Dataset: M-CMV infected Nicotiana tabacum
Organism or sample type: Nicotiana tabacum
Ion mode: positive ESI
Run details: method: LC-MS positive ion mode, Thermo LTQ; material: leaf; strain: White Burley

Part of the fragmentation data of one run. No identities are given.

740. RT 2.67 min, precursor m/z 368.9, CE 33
Product m/z,Intensity
110.1,4.8
184.0,2.8
185.0,100.0

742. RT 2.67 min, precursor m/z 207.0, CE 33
Product m/z,Intensity
82.0,3.5
83.2,6.1
95.1,34.0
104.7,7.3
122.2,13.1
122.8,5.0
130.1,11.1
130.9,6.1
133.1,10.9
137.0,19.1
146.2,12.6
147.1,17.1
148.7,7.2
150.1,48.7
151.2,13.2
160.9,12.7
165.2,6.8
170.4,25.9
171.1,15.6
172.2,6.1
174.0,27.1
174.9,15.6
178.0,18.2
188.5,100.0
189.4,27.4
190.0,24.0
192.0,5.7
200.4,5.4

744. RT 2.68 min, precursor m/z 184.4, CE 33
Product m/z,Intensity
108.9,7.9
109.9,100.0
139.0,2.2
157.0,3.4
166.0,3.5
167.1,38.5

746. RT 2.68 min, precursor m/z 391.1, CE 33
Product m/z,Intensity
149.0,3.5
206.0,13.3
207.0,100.0

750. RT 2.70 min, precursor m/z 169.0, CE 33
Product m/z,Intensity
141.1,2.9
149.9,29.4
151.0,100.0
152.0,2.5

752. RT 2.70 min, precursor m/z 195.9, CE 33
Product m/z,Intensity
162.9,11.3
163.9,100.0
177.1,5.3
178.0,4.7
179.0,2.7
181.7,5.4

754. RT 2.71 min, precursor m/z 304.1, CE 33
Product m/z,Intensity
110.9,2.8
172.0,2.6
199.1,25.0
271.2,2.4
285.1,2.7
286.3,27.5
287.0,100.0
288.2,2.7

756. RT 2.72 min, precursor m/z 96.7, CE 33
Product m/z,Intensity
95.9,83.8
96.9,100.0

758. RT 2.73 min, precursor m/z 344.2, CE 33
Product m/z,Intensity
327.3,100.0

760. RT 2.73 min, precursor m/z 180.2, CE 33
Product m/z,Intensity
131.9,8.8
133.0,61.1
134.0,73.4
134.9,15.5
145.0,2.3
148.0,3.6
151.0,4.9
152.1,2.8
161.1,7.1
162.2,13.4
163.1,100.0
180.1,2.1

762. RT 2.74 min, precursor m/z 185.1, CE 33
Product m/z,Intensity
109.1,6.7
110.1,100.0
138.1,3.0
139.1,6.9
149.1,4.0
151.9,4.0
153.0,4.0
156.2,2.3
157.1,7.2
166.1,16.1
167.0,81.7
167.9,14.2

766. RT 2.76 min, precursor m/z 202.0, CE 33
Product m/z,Intensity
154.2,5.5
155.0,27.5
156.0,100.0
184.0,3.8
185.0,11.5
